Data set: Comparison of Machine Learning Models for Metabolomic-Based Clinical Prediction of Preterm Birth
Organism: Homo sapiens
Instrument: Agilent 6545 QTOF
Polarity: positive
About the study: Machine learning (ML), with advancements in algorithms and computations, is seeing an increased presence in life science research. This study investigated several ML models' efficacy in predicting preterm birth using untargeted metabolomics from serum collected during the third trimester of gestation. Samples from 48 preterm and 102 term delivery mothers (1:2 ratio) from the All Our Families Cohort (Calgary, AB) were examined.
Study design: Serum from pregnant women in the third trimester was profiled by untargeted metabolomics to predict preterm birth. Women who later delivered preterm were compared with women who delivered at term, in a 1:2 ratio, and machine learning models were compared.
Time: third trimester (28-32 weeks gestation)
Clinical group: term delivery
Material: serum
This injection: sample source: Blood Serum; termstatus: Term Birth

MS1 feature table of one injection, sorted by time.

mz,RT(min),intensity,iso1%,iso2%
416.284,4.83,5.7e2,-,-
791.997,4.83,5.5e2,-,-
676.669,4.83,5.2e2,105,-
203.067,4.83,5.1e2,-,-
429.267,4.83,5.0e2,-,-
749.448,4.83,4.8e2,-,-
699.409,4.83,4.6e2,-,-
576.348,4.83,4.6e2,-,-
887.014,4.84,7.3e2,76,-
902.523,4.84,5.7e2,-,-
846.989,4.84,4.5e2,-,-
421.239,4.84,2.4e3,17,-
151.075,4.84,7.6e2,-,-
315.686,4.84,5.6e2,-,-
180.045,4.84,4.8e2,-,-
297.181,4.85,1.8e3,-,-
788.466,4.85,1.8e3,-,-
538.809,4.85,1.3e3,31,-
698.405,4.85,8.2e2,-,-
894.013,4.85,7.0e2,-,-
95.086,4.85,6.6e2,-,-
455.262,4.85,6.9e2,-,-
233.114,4.85,6.4e2,-,-
949.548,4.86,7.0e2,88,-
247.055,4.86,7.0e2,-,-
753.937,4.86,6.5e2,52,-
472.785,4.86,5.3e2,-,-
224.126,4.86,5.0e2,-,-
973.064,4.86,4.7e2,-,-
957.573,4.86,2.4e3,55,-
951.050,4.86,9.6e2,75,-
273.130,4.86,9.5e2,-,-
201.112,4.86,9.1e2,-,-
124.534,4.86,4.9e2,-,-
98.044,4.87,7.3e2,-,-
225.110,4.87,2.9e3,13,-
207.099,4.87,2.2e3,-,-
483.275,4.87,1.3e3,49,-
461.293,4.87,1.2e3,49,-
942.046,4.87,9.6e2,-,-
754.438,4.87,7.5e2,-,-
229.104,4.88,3.0e3,-,-
597.271,4.88,8.8e2,-,-
997.078,4.88,8.1e2,123,-
200.060,4.88,5.7e2,-,-
271.060,4.88,5.2e2,-,-
901.523,4.88,5.1e2,96,-
893.019,4.88,5.0e2,-,-
352.165,4.88,1.7e3,25,-
372.225,4.88,1.3e3,-,-
527.817,4.88,8.9e2,-,-
317.156,4.88,8.7e2,-,-
809.972,4.88,7.1e2,-,-
844.491,4.88,5.6e2,85,-
543.314,4.88,4.7e2,-,-
958.056,4.88,4.6e2,-,-
472.284,4.89,9.2e2,-,-
525.302,4.89,9.2e2,-,-
948.552,4.89,5.7e2,-,-
655.734,4.89,4.8e2,-,-
943.049,4.89,4.5e2,-,-
153.055,4.90,1.6e3,-,-
140.107,4.90,1.4e3,-,-
703.413,4.90,1.1e3,52,-
185.117,4.90,5.7e2,-,-
899.533,4.90,1.3e3,-,-
162.089,4.90,9.7e2,-,-
227.088,4.90,8.7e2,-,-
956.557,4.90,4.8e2,-,-
516.827,4.91,8.8e2,-,-
583.351,4.91,8.1e2,46,-
893.518,4.91,6.5e2,-,-
998.584,4.91,5.0e2,-,-
481.276,4.91,4.6e2,-,-
539.312,4.91,1.1e3,-,-
622.360,4.91,9.5e2,28,-
167.107,4.91,8.6e2,-,-
281.186,4.91,4.8e2,-,-
233.079,4.92,3.0e3,13,-
627.318,4.92,2.3e3,20,-
594.344,4.92,1.6e3,64,-
325.154,4.92,1.2e3,-,-
572.360,4.92,9.1e2,-,-
809.472,4.92,7.6e2,61,-
265.190,4.92,5.0e2,-,-
221.078,4.92,1.6e3,-,-
649.877,4.92,1.5e3,-,-
900.530,4.92,9.2e2,-,-
865.005,4.92,7.1e2,93,-
628.395,4.92,5.3e2,-,-
949.054,4.92,4.9e2,-,-
483.288,4.93,1.1e3,26,-
636.371,4.93,7.3e2,-,-
639.387,4.93,6.2e2,-,-
583.853,4.93,5.8e2,-,-
133.100,4.93,5.5e2,-,-
342.247,4.93,4.7e2,-,-
123.091,4.93,4.7e2,-,-
337.699,4.93,2.1e3,37,-
329.186,4.93,1.6e3,-,-
517.328,4.93,6.1e2,-,-
199.131,4.93,5.8e2,-,-
261.064,4.93,5.5e2,-,-
199.094,4.94,2.6e3,-,-
652.409,4.94,1.9e3,29,-
706.414,4.94,7.8e2,-,-
572.862,4.94,5.3e2,-,-
337.168,4.94,4.8e2,-,-
921.040,4.95,6.7e2,-,-
238.143,4.95,6.0e2,-,-
435.219,4.95,4.6e2,-,-
109.064,4.96,2.9e3,-,-
329.156,4.96,1.3e3,-,-
124.533,4.96,6.0e2,-,-
341.182,4.96,5.9e2,-,-
169.086,4.96,2.4e3,-,-
186.112,4.96,5.5e2,-,-
279.181,4.97,3.1e3,20,-
140.094,4.97,2.3e3,-,-
288.033,4.97,1.3e3,-,-
265.104,4.97,1.0e3,-,-
359.167,4.97,6.8e2,-,-
121.088,4.97,5.3e2,-,-
921.542,4.97,5.0e2,-,-
140.596,4.97,4.7e2,-,-
183.101,4.97,9.1e2,-,-
638.886,4.97,6.7e2,-,-
694.419,4.97,6.1e2,-,-
803.475,4.97,4.9e2,71,-
976.073,4.97,4.8e2,72,-
465.266,4.98,1.3e3,22,-
627.894,4.98,6.3e2,-,-
566.330,4.98,5.7e2,-,-
683.426,4.98,5.5e2,-,-
650.381,4.98,1.3e3,48,-
814.483,4.98,9.2e2,54,-
742.302,4.98,5.3e2,-,-
165.089,4.99,1.6e3,-,-
211.131,4.99,8.1e2,-,-
920.539,4.99,6.8e2,-,-
207.099,5.00,1.6e3,-,-
271.115,5.00,1.3e3,-,-
976.573,5.00,6.4e2,-,-
747.439,5.00,6.3e2,-,-
123.091,5.00,4.5e2,-,-
281.099,5.01,8.0e2,-,-
196.094,5.01,7.9e2,-,-
694.920,5.01,5.0e2,-,-
705.912,5.01,1.2e3,-,-
175.073,5.01,1.1e3,-,-
671.344,5.01,7.4e2,-,-
749.953,5.01,5.1e2,105,-
692.411,5.01,4.8e2,-,-
347.167,5.02,1.6e3,26,-
817.482,5.02,9.4e2,-,-
213.111,5.02,8.0e2,-,-
762.452,5.02,5.0e2,-,-
712.920,5.02,4.9e2,-,-
760.945,5.02,1.5e3,103,-
219.063,5.02,8.9e2,-,-
372.225,5.02,8.0e2,-,-
767.953,5.02,5.9e2,-,-
823.485,5.02,5.7e2,76,-
955.559,5.02,4.9e2,-,-
109.101,5.03,2.8e3,-,-
705.412,5.03,1.8e3,-,-
359.713,5.03,1.7e3,44,-
105.033,5.03,1.5e3,-,-
153.091,5.03,2.6e3,-,-
701.392,5.03,1.7e3,43,-
351.200,5.03,8.2e2,46,-
691.413,5.03,7.0e2,-,-
858.505,5.03,4.5e2,-,-
816.480,5.04,1.9e3,-,-
171.102,5.04,1.3e3,-,-
696.433,5.04,6.4e2,-,-
712.418,5.04,5.4e2,-,-
281.033,5.04,5.2e2,-,-
167.038,5.04,4.9e2,-,-
188.128,5.05,1.0e3,-,-
768.453,5.05,5.6e2,71,-
131.001,5.05,4.8e2,-,-
155.070,5.05,9.2e2,-,-
257.099,5.05,7.5e2,-,-
935.549,5.05,5.3e2,-,-
125.541,5.05,5.1e2,-,-
215.127,5.06,1.5e3,-,-
114.091,5.06,7.3e2,-,-
761.948,5.06,7.0e2,-,-
816.980,5.06,1.6e3,-,-
361.182,5.06,8.9e2,-,-
392.232,5.06,8.9e2,-,-
802.479,5.06,5.9e2,-,-
247.094,5.07,2.2e3,-,-
219.099,5.07,1.4e3,-,-
872.013,5.07,1.3e3,117,-
925.550,5.07,6.1e2,-,-
823.987,5.07,4.7e2,-,-
984.083,5.07,1.1e3,-,-
199.094,5.08,2.1e3,-,-
